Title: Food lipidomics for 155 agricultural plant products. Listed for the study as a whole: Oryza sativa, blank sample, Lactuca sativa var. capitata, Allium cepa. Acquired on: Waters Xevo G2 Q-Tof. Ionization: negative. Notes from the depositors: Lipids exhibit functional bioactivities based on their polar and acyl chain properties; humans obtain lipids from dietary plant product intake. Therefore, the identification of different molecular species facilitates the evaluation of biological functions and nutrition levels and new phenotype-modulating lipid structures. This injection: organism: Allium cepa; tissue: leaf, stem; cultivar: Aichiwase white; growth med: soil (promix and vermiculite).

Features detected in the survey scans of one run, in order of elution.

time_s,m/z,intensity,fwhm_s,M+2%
63,867.379,3.0e2,2,-
64,744.382,4.3e2,3,-
64,189.860,4.2e2,1,-
64,671.468,2.5e2,3,-
64,106.044,2.1e2,3,-
64,162.839,3.9e2,3,-
65,322.709,4.2e2,3,-
65,707.405,8.0e2,4,-
65,261.889,4.6e2,2,-
65,341.054,3.3e2,2,-
66,116.927,2.6e2,3,-
66,770.394,8.5e2,3,-
66,197.806,5.4e2,2,-
66,744.382,6.2e2,1,-
67,743.378,7.9e2,7,-
67,263.888,6.0e2,1,-
67,671.458,3.3e2,3,-
67,194.079,2.8e2,2,-
67,791.422,3.6e2,2,-
67,755.423,3.1e2,3,-
68,197.810,3.3e2,4,-
68,162.841,3.1e2,3,-
68,142.881,2.4e2,3,-
68,299.868,2.4e2,2,-
68,320.715,3.6e2,2,-
68,134.865,2.5e2,5,-
68,158.975,6.0e2,3,-
68,669.454,2.5e2,2,-
68,182.958,2.3e2,2,-
69,160.840,5.9e2,2,-
69,309.177,4.4e2,5,-
69,134.036,4.1e2,2,-
69,167.877,2.6e2,1,-
69,169.834,2.9e2,3,-
69,322.717,3.1e2,4,-
69,297.872,2.5e2,1,-
70,132.866,2.4e2,1,-
70,174.955,2.4e2,4,-
70,293.209,2.6e2,2,-
70,359.869,3.6e2,2,-
